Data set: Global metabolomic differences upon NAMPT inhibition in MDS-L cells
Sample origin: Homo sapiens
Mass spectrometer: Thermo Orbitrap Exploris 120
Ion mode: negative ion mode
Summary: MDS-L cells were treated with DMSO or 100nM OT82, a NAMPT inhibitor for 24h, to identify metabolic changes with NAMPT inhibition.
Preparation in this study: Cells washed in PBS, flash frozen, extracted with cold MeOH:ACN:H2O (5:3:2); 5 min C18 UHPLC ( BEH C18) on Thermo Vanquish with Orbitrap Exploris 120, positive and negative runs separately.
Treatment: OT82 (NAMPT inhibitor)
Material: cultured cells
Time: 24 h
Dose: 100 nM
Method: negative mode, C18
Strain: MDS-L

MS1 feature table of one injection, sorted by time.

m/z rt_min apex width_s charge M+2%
679.929 0.74 1.7e5 4 - -
696.887 0.74 1.3e5 2 - -
766.905 0.74 1.2e5 2 - -
832.870 0.74 2.0e5 4 - -
375.015 0.74 1.8e5 11 - -
684.921 0.74 1.4e5 3 - -
699.897 0.74 1.3e5 2 - -
462.956 0.75 3.7e5 6 - -
590.942 0.75 1.7e5 5 - -
731.912 0.75 1.4e5 2 - -
648.926 0.75 2.9e5 4 - -
854.999 0.75 2.5e5 10 - -
754.947 0.75 2.2e5 2 - -
731.953 0.75 2.0e5 2 - -
760.933 0.75 1.5e5 2 - -
785.936 0.75 1.4e5 3 - -
706.968 0.76 3.6e5 5 - -
691.997 0.76 2.8e5 2 - -
591.951 0.76 2.5e5 2 2 -
672.944 0.76 2.5e5 4 - -
661.932 0.76 2.1e5 5 - -
662.930 0.76 2.0e5 3 - -
702.934 0.76 1.9e5 4 - -
902.923 0.76 1.8e5 3 - -
788.971 0.76 1.7e5 2 - -
580.927 0.76 1.6e5 3 - -
707.948 0.76 1.6e5 3 - -
744.934 0.76 1.4e5 2 - -
782.943 0.76 2.6e5 6 - -
673.953 0.76 2.1e5 3 - -
566.981 0.76 2.1e5 5 - -
708.947 0.76 1.9e5 3 - -
820.919 0.76 1.8e5 3 - -
322.001 0.76 1.7e5 7 - -
888.910 0.76 1.4e5 2 - -
673.995 0.76 1.3e5 2 - -
894.935 0.77 1.8e5 4 - -
864.945 0.77 1.8e5 5 - -
772.955 0.77 1.0e5 1 - -
960.964 0.77 2.7e5 3 - -
767.979 0.77 2.5e5 5 - -
726.936 0.77 2.4e5 2 - -
678.972 0.77 2.3e5 10 - -
812.932 0.77 2.0e5 5 - -
808.981 0.77 2.0e5 2 - -
719.971 0.77 1.6e5 5 - -
730.929 0.78 2.8e5 6 - -
836.950 0.78 1.8e5 3 - -
623.969 0.78 1.7e5 5 - -
907.940 0.78 1.5e5 2 - -
722.941 0.78 1.2e5 2 - -
637.967 0.78 2.6e5 2 - -
731.033 0.78 2.3e5 3 - -
738.958 0.78 2.2e5 5 - -
487.001 0.78 2.1e5 5 - -
278.986 0.78 1.9e5 8 - -
457.018 0.78 1.9e5 10 - -
687.007 0.78 1.9e5 8 - -
880.048 0.78 1.7e5 5 - -
775.966 0.78 1.5e5 4 - -
316.984 0.78 1.4e5 3 - -
686.955 0.78 1.4e5 2 - -
553.012 0.78 1.2e5 4 - -
567.028 0.79 3.2e5 3 - -
697.957 0.79 2.8e5 5 - -
698.978 0.79 2.4e5 5 - -
732.016 0.79 2.3e5 6 - -
690.950 0.79 2.1e5 5 - -
843.016 0.79 2.0e5 5 - -
760.972 0.79 2.0e5 2 - -
227.065 0.79 1.9e5 3 - -
385.008 0.79 1.9e5 2 - -
801.973 0.79 1.9e5 4 - -
820.962 0.79 1.8e5 4 - -
676.993 0.79 1.8e5 4 - -
510.980 0.79 1.5e5 5 - -
748.990 0.79 1.5e5 3 - -
738.916 0.79 1.5e5 3 - -
180.060 0.79 1.4e5 2 - -
726.977 0.79 3.5e5 3 - -
884.956 0.79 3.2e5 4 - -
792.483 0.79 3.1e5 3 - -
553.989 0.79 2.3e5 4 - -
182.013 0.79 2.3e5 6 - -
649.029 0.79 2.1e5 4 - -
602.977 0.79 2.1e5 4 - -
746.945 0.79 1.9e5 4 - -
809.524 0.79 1.6e5 4 - -
822.961 0.79 1.6e5 6 - -
876.969 0.79 1.5e5 6 - -
71.013 0.79 1.5e5 2 - -
574.952 0.79 1.0e5 5 - -
182.989 0.79 1.0e5 2 - -
577.009 0.79 3.4e5 5 - -
803.962 0.79 3.3e5 5 - -
743.973 0.79 3.1e5 4 - -
151.061 0.79 2.0e5 2 - -
562.971 0.79 1.8e5 6 - -
705.944 0.79 1.8e5 2 - -
198.075 0.79 1.8e5 3 - -
903.507 0.79 1.8e5 4 - -
600.971 0.79 1.8e5 7 - -
643.980 0.79 1.7e5 4 - -
737.963 0.79 1.6e5 3 - -
322.995 0.79 1.6e5 3 - -
428.977 0.79 1.6e5 6 - -
649.948 0.79 1.6e5 6 - -
230.047 0.79 1.5e5 1 - -
867.479 0.79 1.4e5 3 - -
621.470 0.79 1.3e5 5 - -
681.460 0.79 1.1e5 4 - -
620.023 0.80 3.7e5 6 1 -
860.995 0.80 3.4e5 6 - -
688.974 0.80 2.9e5 4 - -
606.971 0.80 2.8e5 2 - -
673.028 0.80 2.7e5 4 - -
606.999 0.80 2.6e5 4 - -
895.018 0.80 2.5e5 5 - -
696.960 0.80 2.3e5 4 - -
802.953 0.80 2.3e5 6 - -
779.960 0.80 2.2e5 5 - -
951.995 0.80 2.2e5 4 - -
129.056 0.80 1.9e5 1 - -
665.486 0.80 1.6e5 4 - -
768.522 0.80 1.5e5 4 - -
868.925 0.80 1.5e5 3 - -
121.030 0.80 1.3e5 3 - -
638.947 0.80 1.1e5 3 - -
831.948 0.80 9.5e4 2 - -
635.991 0.80 3.7e5 4 - -
647.972 0.80 3.2e5 3 - -
721.959 0.80 2.9e5 4 1 -
780.980 0.80 2.5e5 5 - -
594.961 0.80 2.5e5 2 - -
907.979 0.80 2.1e5 2 - -
682.973 0.80 2.1e5 3 - -
185.043 0.80 2.1e5 8 - -
860.937 0.80 2.1e5 5 - -
398.987 0.80 1.8e5 3 - -
729.946 0.80 1.6e5 4 - -
561.981 0.80 1.5e5 4 - -
740.958 0.80 1.5e5 5 - -
718.969 0.80 1.3e5 1 - -
655.959 0.80 1.3e5 5 - -
173.104 0.80 1.2e5 4 - -
232.966 0.80 1.1e5 3 - -
855.498 0.80 1.1e5 3 - -
538.964 0.80 1.1e5 2 - -
458.100 0.81 3.8e5 2 - -
594.990 0.81 3.5e5 4 - -
376.096 0.81 3.4e5 2 - -
705.985 0.81 3.4e5 5 - -
225.024 0.81 3.1e5 2 - -
294.093 0.81 2.8e5 2 - -
966.959 0.81 2.7e5 3 1 -
873.985 0.81 2.6e5 4 - -
865.029 0.81 2.5e5 5 - -
866.977 0.81 2.3e5 1 - -
533.991 0.81 2.3e5 5 - -
950.928 0.81 2.2e5 2 - -
776.008 0.81 2.2e5 4 - -
238.994 0.81 2.0e5 8 - -
833.485 0.81 2.0e5 4 - -
720.950 0.81 1.9e5 6 - -
732.494 0.81 1.9e5 5 - -
481.983 0.81 1.8e5 5 - -
932.027 0.81 1.8e5 4 - -
920.046 0.81 1.8e5 4 - -
919.959 0.81 1.6e5 3 - -
673.973 0.81 1.6e5 5 - -
755.977 0.81 1.5e5 4 - -
861.963 0.81 1.5e5 2 - -
890.941 0.81 1.2e5 3 - -
869.951 0.81 1.0e5 3 - -
768.021 0.81 3.7e5 4 - -
657.498 0.81 3.6e5 5 - -
739.501 0.81 3.5e5 4 - -
758.967 0.81 3.5e5 5 2 -
888.990 0.81 3.2e5 5 - -
698.500 0.81 2.9e5 4 - -
579.966 0.81 2.9e5 4 - -
784.975 0.81 2.8e5 6 - -
761.013 0.81 2.3e5 4 - -
794.966 0.81 2.3e5 5 - -
970.992 0.81 2.2e5 3 - -
895.998 0.81 2.1e5 5 2 -
540.103 0.81 2.0e5 2 - -
710.958 0.81 1.9e5 4 - -
747.489 0.81 1.9e5 3 - -
657.976 0.81 1.9e5 4 - -
897.947 0.81 1.8e5 4 - -
720.011 0.81 1.8e5 5 - -
733.940 0.81 1.7e5 2 - -
429.023 0.81 1.6e5 3 - -
665.986 0.81 1.6e5 3 - -
582.967 0.81 1.5e5 3 - -
689.953 0.81 1.5e5 2 - -
900.930 0.81 1.3e5 4 - -
874.486 0.81 1.3e5 3 - -
628.954 0.81 1.3e5 4 - -
837.979 0.81 1.1e5 3 - -
286.974 0.81 1.1e5 2 - -
684.980 0.81 1.1e5 3 - -
661.969 0.82 3.8e5 5 1 -
669.479 0.82 3.7e5 3 - -
635.963 0.82 3.6e5 4 - -
686.017 0.82 3.1e5 4 2 -
545.973 0.82 3.0e5 3 - -
961.047 0.82 3.0e5 5 - -
914.986 0.82 2.8e5 3 - -
885.965 0.82 2.4e5 5 2 -
609.489 0.82 2.4e5 2 - -
821.505 0.82 2.3e5 5 - -
651.009 0.82 2.1e5 4 - -
899.013 0.82 2.1e5 2 - -
813.954 0.82 2.1e5 5 - -
922.974 0.82 2.1e5 3 2 -
862.506 0.82 1.8e5 3 - -
948.980 0.82 1.7e5 3 - -
652.962 0.82 1.7e5 6 - -
751.984 0.82 1.5e5 3 - -
904.963 0.82 1.4e5 3 - -
814.018 0.82 1.3e5 2 - -
672.944 0.82 1.1e5 2 - -
849.983 0.82 1.1e5 2 - -
809.022 0.82 3.5e5 3 - -
869.991 0.82 3.0e5 2 2 -
825.976 0.82 3.0e5 4 - -
780.503 0.82 2.7e5 4 - -
799.969 0.82 2.7e5 5 - -
575.495 0.82 2.5e5 3 - -
669.957 0.82 2.5e5 4 - -
802.014 0.82 2.4e5 4 - -
755.953 0.82 2.4e5 4 - -
729.975 0.82 2.3e5 4 - -
710.481 0.82 2.1e5 4 - -
891.025 0.82 2.1e5 5 2 -
773.495 0.82 2.0e5 3 - -
826.478 0.82 1.2e5 2 - -
706.987 0.82 1.0e5 2 - -
952.497 0.82 8.6e4 2 - -
813.995 0.83 3.2e5 3 - -
828.989 0.83 3.2e5 5 - -
702.026 0.83 2.9e5 5 - -
778.935 0.83 2.6e5 5 - -
942.941 0.83 2.3e5 5 - -
884.017 0.83 2.2e5 3 - -
937.000 0.83 2.2e5 4 - -
837.957 0.83 1.9e5 5 - -
592.028 0.83 1.8e5 5 - -
829.492 0.83 1.5e5 2 - -
755.998 0.83 1.4e5 4 - -
934.955 0.83 1.4e5 4 2 -
142.996 0.83 1.4e5 6 - -
648.474 0.83 1.4e5 4 - -
808.981 0.83 1.3e5 2 - -
462.938 0.83 1.3e5 5 - -
430.969 0.83 1.2e5 2 - -
873.945 0.83 1.2e5 4 - -
715.958 0.83 1.0e5 2 - -
623.982 0.83 3.4e5 5 - -
620.967 0.83 3.1e5 4 - -
751.960 0.83 2.9e5 2 - -
716.997 0.83 2.9e5 6 1 -
787.988 0.83 2.7e5 3 2 -
615.953 0.83 2.4e5 5 - -
735.006 0.83 2.4e5 3 - -
727.019 0.83 2.2e5 4 2 -
811.950 0.83 2.1e5 3 - -
840.970 0.83 2.1e5 4 - -
792.962 0.83 2.1e5 2 - -
818.968 0.83 2.0e5 2 - -
658.955 0.83 1.9e5 6 1 -
120.032 0.83 1.9e5 8 - -
763.941 0.83 1.8e5 3 - -
910.993 0.83 1.8e5 5 - -
418.974 0.83 1.8e5 3 - -
804.942 0.83 1.7e5 3 - -
838.043 0.83 1.7e5 2 - -
683.982 0.83 1.6e5 4 - -
777.966 0.83 1.5e5 2 - -
713.970 0.83 1.5e5 3 - -
785.476 0.83 1.4e5 2 - -
784.029 0.83 1.3e5 2 - -
706.967 0.83 1.3e5 2 - -
695.963 0.83 1.3e5 3 - -
744.474 0.83 1.1e5 3 - -
947.032 0.83 1.1e5 2 - -
781.482 0.83 1.1e5 1 - -
734.966 0.83 1.1e5 2 - -
845.943 0.83 1.1e5 3 2 -
915.965 0.83 1.1e5 4 - -
732.971 0.83 1.0e5 4 - -
944.509 0.83 1.0e5 2 - -
346.974 0.83 1.0e5 6 - -
760.971 0.83 8.5e4 2 - -
702.970 0.83 3.9e5 4 - -
918.979 0.83 3.5e5 5 - -
850.024 0.83 2.5e5 5 2 -
500.977 0.83 2.4e5 4 - -
751.482 0.83 2.4e5 3 - -
681.963 0.83 2.3e5 3 - -
881.972 0.83 2.2e5 3 - -
833.963 0.83 2.0e5 5 - -
567.986 0.83 2.0e5 5 - -
739.980 0.83 2.0e5 4 - -
804.465 0.83 1.6e5 3 - -
591.971 0.83 1.4e5 6 - -
763.965 0.83 1.4e5 3 - -
874.967 0.83 1.2e5 2 - -
255.107 0.83 1.2e5 3 - -
626.944 0.83 1.1e5 2 - -
636.969 0.83 9.9e4 2 - -
554.989 0.83 9.6e4 2 - -
822.006 0.84 3.1e5 5 - -
616.497 0.84 2.6e5 5 2 -
852.951 0.84 2.5e5 5 - -
912.952 0.84 2.3e5 5 - -
691.492 0.84 2.2e5 5 - -
858.011 0.84 2.1e5 4 - -
764.976 0.84 2.0e5 3 - -
404.998 0.84 2.0e5 6 - -
569.005 0.84 1.8e5 6 - -
799.000 0.84 1.5e5 6 - -
846.030 0.84 1.3e5 2 - -
322.995 0.84 1.2e5 3 - -
539.021 0.84 1.0e5 3 - -
544.941 0.84 9.9e4 2 - -
807.956 0.84 8.4e4 2 - -
717.966 0.84 3.1e5 4 - -
306.981 0.84 2.6e5 7 - -
821.982 0.84 2.1e5 2 1 -
147.959 0.84 1.9e5 63 - -
823.959 0.84 1.4e5 4 - -
113.993 0.85 1.7e5 6 - -
812.931 0.85 1.1e5 2 - -
591.948 0.85 8.7e4 1 - -
820.919 0.85 6.5e4 2 - -
712.963 0.85 2.5e5 6 - -
770.948 0.85 2.1e5 5 - -
158.989 0.85 8.4e4 4 - -
623.941 0.85 8.3e4 1 - -
621.947 0.85 6.1e4 1 - -
378.956 0.85 5.9e4 2 - -
576.952 0.86 2.2e5 6 - -
688.945 0.86 2.0e5 6 - -
696.932 0.86 1.8e5 3 - -
494.949 0.86 1.8e5 7 - -
606.942 0.86 1.8e5 5 - -
518.967 0.86 1.6e5 7 - -
664.942 0.86 1.3e5 2 - -
538.964 0.86 1.0e5 2 - -
380.935 0.86 9.7e4 4 - -
647.944 0.86 8.4e4 2 - -
764.919 0.86 7.2e4 2 - -
592.926 0.86 6.1e4 1 - -
966.901 0.86 5.9e4 2 - -
426.961 0.86 3.7e5 3 - -
598.955 0.86 2.4e5 6 - -
630.960 0.86 2.3e5 8 - -
648.926 0.86 1.3e5 2 - -
638.947 0.86 1.2e5 2 - -
614.928 0.86 1.1e5 3 - -
682.917 0.86 8.5e4 1 - -
950.928 0.86 8.1e4 1 - -
210.008 0.86 7.4e4 2 - -
266.963 0.86 7.4e4 1 - -
479.978 0.86 6.7e4 1 - -
157.994 0.86 5.3e4 2 - -
548.957 0.87 2.3e5 3 - -
704.918 0.87 9.7e4 2 - -
616.945 0.87 9.6e4 2 - -
139.038 0.87 8.8e4 2 - -
524.938 0.87 7.8e4 2 - -
464.959 0.87 7.2e4 3 - -
556.944 0.87 6.4e4 2 - -
239.077 0.87 6.3e4 3 - -
672.945 0.87 6.2e4 2 - -
347.020 0.87 5.7e4 2 - -
634.910 0.87 5.4e4 1 - -
516.952 0.87 1.7e5 3 - -
173.104 0.87 1.4e5 5 - -
466.954 0.87 1.4e5 4 - -
93.021 0.87 1.3e5 41 - -
171.028 0.87 1.0e5 1 - -
534.941 0.87 7.9e4 3 - -
484.920 0.87 7.8e4 3 - -
656.913 0.87 7.4e4 1 - -
574.910 0.87 4.9e4 2 - -
580.905 0.87 4.9e4 2 - -
80.002 0.87 4.5e4 3 - -
388.958 0.87 4.3e4 3 - -
116.929 0.88 3.3e5 9 - -
262.955 0.88 3.0e5 4 - -
412.946 0.88 1.2e5 4 - -
142.975 0.88 1.1e5 8 - -
508.939 0.88 9.7e4 3 - -
329.988 0.88 8.0e4 3 - -
584.939 0.88 7.9e4 2 - -
322.968 0.88 6.9e4 2 - -
